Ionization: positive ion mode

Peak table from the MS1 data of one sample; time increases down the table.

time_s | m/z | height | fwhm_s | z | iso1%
792 | 186.976 | 2.9e1 | 4 | - | -
792 | 113.966 | 2.2e1 | 4 | - | -
793 | 493.161 | 5.4e1 | 10 | - | -
793 | 101.068 | 1.6e1 | 3 | - | -
794 | 145.955 | 2.1e1 | 4 | - | -
794 | 418.239 | 6.5e1 | 6 | - | -
795 | 143.961 | 5.9e1 | 17 | - | -
795 | 457.229 | 7.3e1 | 10 | - | -
795 | 492.159 | 2.8e1 | 5 | - | -
795 | 269.174 | 1.9e1 | 7 | - | -
795 | 532.382 | 1.8e1 | 6 | - | -
796 | 869.481 | 8.0e1 | 7 | 1 | 63
796 | 591.095 | 2.8e1 | 4 | - | -
796 | 339.288 | 2.6e1 | 7 | - | -
797 | 111.521 | 5.1e1 | 7 | - | -
797 | 488.166 | 2.2e1 | 5 | - | -
797 | 263.233 | 7.6e1 | 5 | - | -
797 | 113.966 | 2.2e1 | 6 | - | -
797 | 395.077 | 1.7e1 | 5 | - | -
798 | 436.254 | 3.6e1 | 4 | - | -
798 | 492.174 | 2.3e1 | 5 | - | -
798 | 593.086 | 1.7e1 | 7 | - | -
798 | 366.369 | 7.0e1 | 19 | - | -
799 | 482.405 | 2.3e1 | 7 | - | -
799 | 526.430 | 2.2e1 | 3 | 1 | 42
799 | 145.954 | 2.1e1 | 3 | - | -
799 | 331.272 | 1.9e1 | 3 | - | -
800 | 531.390 | 1.9e1 | 3 | - | -
801 | 112.518 | 3.5e1 | 4 | - | -
802 | 101.070 | 1.9e1 | 11 | - | -
802 | 368.307 | 1.7e1 | 4 | - | -
802 | 143.963 | 3.8e1 | 4 | - | -
802 | 140.995 | 3.5e1 | 36 | - | -
802 | 115.965 | 3.1e1 | 18 | - | -
803 | 111.520 | 4.6e1 | 7 | - | -
803 | 243.883 | 2.9e1 | 12 | - | -
803 | 113.962 | 2.2e1 | 5 | - | -
804 | 526.424 | 2.1e1 | 4 | - | -
805 | 482.401 | 2.6e1 | 5 | - | -
805 | 141.956 | 2.2e1 | 4 | - | -
806 | 113.014 | 2.7e1 | 22 | - | -
806 | 241.887 | 1.6e1 | 5 | - | -
807 | 531.369 | 1.6e1 | 4 | - | -
807 | 336.329 | 8.1e1 | 3 | - | -
807 | 113.965 | 1.8e1 | 8 | - | -
808 | 184.984 | 4.7e1 | 11 | 1 | 13
808 | 487.344 | 2.1e1 | 3 | - | -
808 | 113.017 | 2.8e1 | 5 | - | -
808 | 243.886 | 2.4e1 | 4 | - | -
809 | 973.456 | 1.9e1 | 4 | - | -
809 | 101.069 | 1.7e1 | 3 | - | -
809 | 438.383 | 1.6e1 | 3 | - | -
809 | 291.608 | 2.4e1 | 5 | - | -
809 | 457.226 | 2.1e1 | 4 | - | -
809 | 270.596 | 1.8e1 | 3 | - | -
810 | 145.955 | 2.1e1 | 11 | - | -
810 | 524.367 | 3.3e1 | 5 | - | -
810 | 918.491 | 2.1e1 | 5 | - | -
812 | 143.962 | 3.8e1 | 9 | - | -
812 | 542.189 | 2.9e1 | 6 | - | -
812 | 506.255 | 5.7e1 | 10 | - | -
812 | 182.963 | 2.7e1 | 4 | - | -
812 | 639.116 | 2.3e1 | 5 | - | -
813 | 139.991 | 6.0e1 | 4 | - | -
813 | 492.280 | 4.1e1 | 4 | - | -
813 | 506.242 | 3.9e1 | 7 | - | -
813 | 992.548 | 2.2e1 | 4 | - | -
813 | 300.976 | 2.1e1 | 4 | - | -
813 | 101.072 | 1.7e1 | 7 | - | -
813 | 529.366 | 4.5e1 | 7 | - | -
813 | 366.365 | 3.2e1 | 4 | - | -
813 | 443.335 | 3.0e1 | 10 | - | -
813 | 142.987 | 1.8e1 | 7 | - | -
814 | 537.186 | 4.5e1 | 5 | - | -
814 | 291.604 | 3.3e1 | 8 | - | -
814 | 917.511 | 5.5e1 | 11 | - | -
814 | 115.967 | 2.3e1 | 4 | - | -
815 | 536.177 | 3.0e1 | 3 | - | -
815 | 531.262 | 2.1e1 | 9 | - | -
815 | 304.975 | 5.0e1 | 13 | - | -
815 | 893.472 | 2.9e1 | 6 | - | -
815 | 616.399 | 2.3e1 | 5 | - | -
815 | 510.295 | 2.1e1 | 4 | - | -
816 | 290.609 | 6.8e1 | 15 | - | -
816 | 537.180 | 5.9e1 | 7 | - | -
816 | 987.511 | 5.6e1 | 8 | - | -
816 | 528.323 | 3.6e1 | 7 | - | -
816 | 511.724 | 3.1e1 | 8 | - | -
816 | 713.186 | 3.0e1 | 5 | - | -
816 | 781.303 | 2.0e1 | 3 | - | -
816 | 538.671 | 2.0e1 | 5 | - | -
816 | 1021.443 | 6.6e1 | 10 | 1 | 62
816 | 947.526 | 3.6e1 | 7 | - | -
816 | 435.246 | 3.4e1 | 5 | - | -
816 | 633.418 | 2.4e1 | 3 | - | -
816 | 579.188 | 2.2e1 | 4 | - | -
816 | 1505.674 | 2.1e1 | 3 | - | -
816 | 514.302 | 1.9e1 | 4 | - | -
817 | 184.989 | 4.0e1 | 5 | - | -
817 | 578.183 | 3.6e1 | 5 | - | -
